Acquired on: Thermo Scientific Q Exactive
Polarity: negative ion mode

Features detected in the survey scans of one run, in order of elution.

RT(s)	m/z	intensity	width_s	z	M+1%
799	119.976	6.0e5	31	-	-
799	119.048	2.0e5	18	-	-
799	147.946	1.7e5	22	-	-
799	374.093	1.6e5	10	-	-
799	292.016	1.6e5	10	-	-
799	304.134	1.5e5	10	-	-
799	280.028	1.3e5	13	-	-
800	200.054	6.3e5	16	1	8
800	259.091	5.8e5	10	1	9
800	203.028	5.1e5	9	-	-
800	278.000	5.0e5	13	-	-
800	235.953	3.5e5	14	-	-
800	86.024	2.9e5	26	-	-
800	203.023	2.4e5	33	-	-
800	116.928	2.2e5	18	-	-
800	215.837	1.9e5	28	-	-
800	176.009	1.8e5	10	-	-
800	100.040	1.8e5	19	-	-
800	398.123	1.8e5	13	-	-
800	301.129	1.2e5	23	1	23
800	231.087	1.2e5	13	-	-
800	334.063	1.2e5	8	-	-
800	116.035	1.2e5	34	-	-
801	320.047	2.8e5	14	1	17
801	223.798	1.5e5	9	-	-
802	134.865	9.0e5	11	-	-
802	83.025	7.3e5	75	-	-
802	302.045	4.8e5	16	1	11
802	224.803	3.5e5	11	-	-
802	136.863	3.4e5	11	-	-
802	226.801	2.3e5	11	-	-
802	316.140	1.6e5	7	-	-
802	221.800	1.2e5	11	-	-
803	115.040	7.2e5	46	1	6
803	231.098	5.1e5	8	1	10
803	273.052	3.8e5	7	-	-
803	207.080	2.3e5	6	-	-
803	148.991	2.3e5	7	-	-
803	308.098	2.0e5	10	1	25
803	207.073	1.8e5	14	-	-
805	145.050	4.0e5	8	-	-
806	118.009	5.4e5	9	-	-
806	202.072	4.7e5	8	-	-
806	225.017	3.2e5	8	-	-
806	135.030	2.1e5	26	-	-
806	285.038	1.4e5	9	-	-
807	331.071	2.2e5	9	-	-
807	202.025	1.8e5	45	-	-
807	136.991	1.4e5	9	-	-
807	171.066	1.2e5	16	-	-
807	100.004	1.2e5	40	-	-
807	204.051	1.2e5	8	-	-
808	170.046	6.6e5	7	1	7
808	288.109	6.3e5	10	1	12
808	286.102	1.6e5	7	-	-
808	251.052	1.4e5	4	-	-
808	275.113	1.2e5	13	-	-
809	244.113	7.7e5	53	-	-
809	259.057	2.3e5	13	-	-
809	208.057	1.9e5	7	-	-
809	191.019	1.9e5	38	-	-
809	290.124	1.8e5	14	-	-
809	100.077	1.5e5	7	-	-
809	230.039	1.5e5	7	-	-
809	189.088	1.3e5	10	-	-
809	94.972	1.2e5	62	-	-
810	256.082	9.0e5	7	1	11
810	130.998	4.4e5	18	-	-
810	227.064	3.2e5	12	-	-
810	118.091	2.9e5	17	-	-
810	313.113	2.8e5	7	-	-
810	250.992	2.1e5	8	-	-
810	138.970	1.7e5	6	-	-
810	168.103	1.5e5	7	-	-
810	193.065	1.3e5	10	-	-
810	156.027	1.3e5	9	-	-
810	353.059	1.1e5	9	-	-
811	784.148	8.3e5	8	1	29
811	367.056	3.9e5	8	-	-
811	174.040	2.8e5	10	-	-
811	336.050	2.2e5	9	-	-
811	103.040	2.0e5	20	-	-
811	203.023	1.6e5	14	-	-
811	114.019	1.4e5	16	-	-
811	107.025	1.2e5	11	-	-
813	236.987	7.3e5	9	-	-
813	260.058	3.3e5	7	-	-
813	231.062	3.2e5	7	-	-
813	165.945	2.9e5	13	-	-
813	235.991	1.9e5	7	-	-
813	347.102	1.9e5	11	-	-
813	291.131	1.8e5	9	-	-
813	314.097	1.5e5	7	-	-
813	457.070	1.4e5	7	-	-
813	85.029	1.3e5	21	-	-
813	260.070	1.2e5	11	-	-
814	664.116	6.4e5	9	1	24
814	145.005	5.9e5	14	-	-
814	74.044	3.3e5	14	-	-
814	177.040	2.4e5	17	-	-
814	471.082	1.9e5	7	-	-
814	258.073	1.7e5	9	-	-
814	131.046	1.3e5	6	-	-
814	167.011	1.2e5	13	-	-
816	246.042	6.6e5	8	-	-
816	249.055	3.1e5	13	-	-
816	101.072	3.0e5	13	-	-
816	438.082	2.8e5	9	-	-
816	279.034	2.6e5	12	-	-
816	337.058	2.6e5	8	-	-
816	125.035	2.2e5	11	-	-
816	245.046	1.7e5	9	-	-
816	611.144	1.6e5	11	-	-
816	229.011	1.3e5	7	-	-
816	109.040	1.3e5	13	-	-
816	286.050	1.2e5	10	-	-
817	306.244	7.3e5	12	1	9
817	404.057	5.4e5	9	-	-
817	328.058	5.3e5	12	-	-
817	808.117	4.3e5	9	1	24
817	92.975	3.3e5	72	-	-
817	394.135	3.0e5	8	-	-
817	382.099	2.6e5	8	-	-
817	274.025	2.5e5	6	-	-
817	383.114	2.2e5	15	-	-
817	254.078	1.9e5	10	-	-
817	228.049	1.4e5	13	-	-
819	105.038	4.7e5	6	-	-
819	145.007	3.8e5	13	-	-
819	145.119	3.6e5	14	-	-
819	521.131	3.6e5	7	-	-
819	262.093	3.4e5	9	-	-
819	131.046	2.0e5	13	-	-
819	267.072	1.8e5	14	-	-
819	102.090	1.7e5	12	-	-
819	165.948	1.7e5	11	-	-
819	74.004	1.6e5	11	-	-
819	115.044	1.5e5	6	-	-
819	402.164	1.5e5	6	-	-
819	166.084	1.3e5	10	-	-
819	455.096	1.2e5	6	-	-
821	98.024	6.6e5	11	-	-
821	386.033	5.6e5	7	-	-
821	651.115	4.7e5	9	-	-
821	563.178	4.1e5	10	1	34
821	120.012	2.5e5	9	-	-
821	168.027	2.4e5	13	-	-
821	293.099	2.4e5	6	-	-
821	228.099	1.4e5	7	-	-
821	218.103	1.2e5	17	-	-
822	403.148	8.7e5	8	1	14
822	529.040	7.1e5	7	-	-
822	147.043	6.1e5	8	-	-
822	330.070	5.5e5	6	-	-
822	104.068	3.6e5	13	-	-
822	399.057	3.3e5	7	-	-
822	318.022	3.2e5	6	-	-
822	219.978	2.3e5	5	-	-
822	689.071	1.7e5	6	-	-
822	276.108	1.7e5	12	-	-
822	228.036	1.5e5	4	-	-
822	351.023	1.5e5	6	-	-
822	289.177	1.4e5	9	-	-
823	382.550	7.3e5	10	2	29
823	369.010	6.5e5	5	-	-
823	327.000	4.5e5	7	-	-
823	440.131	3.6e5	7	-	-
823	406.966	2.8e5	5	-	-
823	292.072	2.7e5	10	-	-
823	441.104	2.1e5	7	-	-
823	145.050	1.8e5	9	-	-
823	422.533	1.4e5	5	-	-
823	322.090	1.4e5	20	-	-
823	230.991	1.2e5	17	-	-
823	326.075	1.2e5	10	-	-
825	442.009	6.9e5	10	1	12
825	361.137	3.7e5	10	-	-
825	120.012	3.6e5	6	-	-
825	106.039	2.4e5	13	-	-
825	171.006	2.4e5	10	-	-
825	130.051	2.3e5	13	-	-
825	566.996	1.8e5	5	-	-
825	401.527	1.6e5	10	-	-
825	317.039	1.5e5	5	-	-
825	105.032	1.5e5	9	-	-
825	368.026	1.4e5	5	-	-
825	601.133	1.3e5	5	-	-
825	437.013	1.3e5	5	-	-
825	487.030	1.3e5	5	-	-
825	563.123	1.3e5	5	-	-
825	257.934	1.2e5	7	-	-
825	266.004	1.1e5	7	-	-
826	379.955	9.0e5	10	1	15
826	261.049	6.8e5	6	-	-
826	187.108	6.0e5	10	-	-
826	281.107	5.4e5	9	-	-
826	512.070	4.6e5	7	-	-
826	479.964	3.8e5	11	-	-
826	288.060	3.4e5	6	-	-
826	204.986	2.7e5	6	-	-
826	118.010	2.5e5	15	-	-
826	119.976	1.7e5	4	-	-
826	152.995	1.6e5	6	-	-
826	118.093	1.3e5	20	-	-
826	145.098	1.2e5	11	-	-
826	140.012	1.2e5	9	-	-
826	481.962	1.1e5	9	-	-
827	243.038	8.7e5	15	1	10
827	172.001	6.2e5	15	1	13
827	219.562	6.1e5	12	2	16
827	224.165	3.8e5	9	-	-
827	477.932	2.8e5	9	-	-
827	337.945	2.6e5	15	-	-
827	341.015	2.3e5	14	-	-
827	263.097	2.2e5	16	-	-
827	435.921	2.1e5	11	-	-
827	379.144	2.0e5	7	-	-
827	357.047	1.9e5	7	-	-
827	142.051	1.9e5	17	-	-
827	610.047	1.7e5	6	-	-
827	177.967	1.2e5	9	-	-
829	410.002	9.2e5	8	-	-
829	295.994	4.6e5	9	-	-
829	299.989	3.4e5	14	-	-
829	230.007	3.1e5	16	-	-
829	158.924	2.7e5	9	-	-
829	577.941	1.8e5	13	-	-
829	285.085	1.7e5	7	-	-
829	393.971	1.6e5	8	-	-
829	247.971	1.6e5	12	-	-
829	349.981	1.5e5	7	-	-
829	411.981	1.5e5	8	-	-
829	258.038	1.4e5	12	-	-
829	438.992	1.4e5	11	-	-
829	239.968	1.2e5	15	-	-
829	412.000	1.1e5	7	-	-
829	215.014	1.1e5	17	-	-
831	134.943	7.3e5	16	-	-
831	268.947	7.0e5	16	-	-
831	272.065	6.4e5	10	-	-
831	365.940	5.7e5	11	1	12
831	397.966	5.2e5	13	-	-
831	507.978	4.1e5	8	-	-
831	97.977	3.1e5	9	-	-
831	495.943	3.0e5	11	-	-
831	370.042	2.8e5	11	-	-
831	463.916	2.6e5	8	-	-
831	301.947	2.1e5	16	-	-
831	335.065	1.9e5	14	-	-
831	184.092	1.8e5	20	-	-
831	157.931	1.8e5	14	-	-
831	156.923	1.7e5	11	-	-
831	254.839	1.5e5	13	-	-
831	175.091	1.2e5	13	-	-
831	228.064	1.2e5	13	-	-
831	396.979	1.2e5	11	-	-
831	561.893	1.2e5	8	-	-
833	359.043	8.1e5	10	1	11
833	112.937	5.3e5	8	-	-
833	304.115	5.0e5	11	1	16
833	744.852	3.5e5	8	-	-
833	328.900	3.2e5	11	-	-
833	356.940	3.1e5	11	-	-
833	457.020	3.1e5	10	-	-
833	169.985	3.0e5	13	-	-
833	604.864	2.5e5	11	-	-
833	366.924	2.2e5	14	-	-
833	353.077	1.7e5	13	-	-
833	338.929	1.6e5	10	-	-
833	554.997	1.5e5	7	-	-
833	352.736	1.4e5	11	-	-
833	248.870	1.4e5	7	-	-
833	552.895	1.4e5	7	-	-
833	746.851	1.3e5	7	-	-
833	230.923	1.3e5	10	-	-
833	593.920	1.2e5	8	-	-
833	606.862	1.1e5	8	-	-
834	490.856	8.9e5	10	1	9
834	588.833	8.5e5	10	-	-
834	686.810	8.1e5	10	1	19
834	648.852	6.0e5	10	1	21
834	354.924	5.9e5	13	-	-
834	159.965	4.8e5	16	-	-
834	256.947	4.2e5	13	-	-
834	784.787	4.0e5	8	1	19
834	302.533	3.9e5	11	-	-
834	742.006	3.7e5	10	-	-
834	143.970	3.5e5	14	-	-
834	590.832	3.2e5	10	-	-
834	454.918	2.7e5	8	-	-
834	882.764	2.3e5	8	-	-
834	208.962	1.9e5	10	-	-
834	353.158	1.9e5	10	-	-
834	426.877	1.8e5	8	-	-
834	160.968	1.5e5	11	-	-
834	330.897	1.5e5	13	-	-
834	258.964	1.3e5	8	-	-
836	212.957	6.1e5	13	-	-
836	137.996	5.8e5	17	-	-
836	252.039	4.2e5	13	-	-
836	110.985	3.8e5	11	-	-
836	342.070	3.0e5	13	1	21
836	158.926	2.7e5	8	-	-
836	779.962	2.1e5	8	-	-
836	492.835	2.0e5	8	-	-
836	299.002	1.9e5	17	-	-
836	356.922	1.7e5	10	-	-
836	192.957	1.7e5	17	-	-
836	117.928	1.5e5	12	-	-
836	681.984	1.5e5	8	-	-
836	216.994	1.4e5	13	-	-
837	428.846	6.3e5	6	-	-
837	444.032	4.1e5	9	-	-
837	252.892	2.6e5	10	-	-
837	350.869	2.2e5	10	-	-
837	394.859	2.0e5	6	-	-
837	566.122	1.7e5	6	-	-
837	542.008	1.6e5	6	-	-
837	160.949	1.4e5	10	-	-
837	448.846	1.4e5	6	-	-
837	99.926	1.2e5	8	-	-
839	232.892	9.3e5	8	-	-
839	490.914	4.9e5	6	-	-
839	532.924	4.9e5	6	-	-
839	332.867	4.0e5	8	-	-
839	292.914	3.8e5	6	-	-
839	93.046	3.0e5	9	-	-
839	613.139	2.4e5	8	-	-
839	105.989	2.2e5	9	-	-
839	270.002	1.9e5	8	-	-
839	651.095	1.6e5	5	-	-
839	110.072	1.3e5	12	-	-
839	630.901	1.2e5	6	-	-
840	171.006	6.6e5	9	-	-
840	126.905	6.3e5	9	-	-
840	474.939	5.7e5	4	-	-
840	516.950	5.5e5	6	-	-
840	760.078	4.2e5	9	-	-
840	97.959	3.8e5	7	-	-
840	98.964	3.2e5	6	-	-
840	174.016	2.1e5	6	-	-
840	76.970	1.2e5	13	-	-
840	173.009	1.2e5	6	-	-
840	87.045	1.2e5	19	-	-
840	111.020	1.2e5	7	-	-
842	196.983	7.6e5	9	-	-
842	360.932	7.4e5	6	-	-
842	94.980	7.1e5	15	-	-
842	396.898	6.5e5	6	-	-
842	442.935	5.1e5	7	-	-
842	276.940	4.1e5	6	-	-
842	197.048	4.1e5	14	-	-
842	118.942	3.3e5	7	-	-
842	603.002	3.2e5	7	-	-
842	338.914	3.0e5	5	-	-
842	196.994	2.5e5	9	-	-
842	274.177	2.5e5	9	-	-
842	428.058	2.3e5	8	-	-
842	251.989	2.2e5	9	-	-
842	401.130	2.1e5	9	-	-
842	214.033	1.9e5	5	-	-
842	341.108	1.9e5	9	-	-
842	176.983	1.7e5	7	-	-
842	166.983	1.7e5	7	-	-
842	253.009	1.5e5	7	-	-
842	100.009	1.3e5	23	-	-
842	266.004	1.2e5	7	-	-
843	380.925	9.5e5	5	-	-
843	344.958	9.3e5	8	-	-
843	354.061	8.3e5	7	-	-
843	524.937	6.7e5	7	-	-
843	328.058	6.0e5	10	-	-
843	376.043	5.9e5	8	-	-
843	120.016	5.8e5	17	-	-
843	180.041	5.1e5	11	-	-
843	180.037	4.8e5	15	-	-
843	236.015	4.7e5	12	-	-
843	121.014	4.6e5	10	-	-
843	540.052	4.6e5	9	-	-
843	462.927	4.4e5	5	-	-
843	87.009	4.1e5	7	-	-
843	120.020	4.0e5	12	-	-
843	260.966	3.6e5	5	-	-
843	181.035	3.5e5	12	-	-
843	540.968	3.3e5	5	-	-
843	685.005	3.3e5	5	-	-
843	156.028	3.2e5	16	-	-
843	227.064	3.1e5	8	-	-
843	598.953	2.8e5	10	-	-
843	158.939	2.7e5	13	-	-
843	168.027	2.5e5	8	-	-
843	265.074	2.2e5	16	-	-
843	404.943	2.1e5	5	-	-
843	384.950	1.8e5	5	-	-
843	202.940	1.6e5	5	-	-
843	119.058	1.6e5	11	-	-
843	118.975	1.4e5	10	-	-
843	388.984	1.3e5	7	-	-
845	669.031	8.1e5	7	-	-
845	826.106	6.6e5	9	-	-
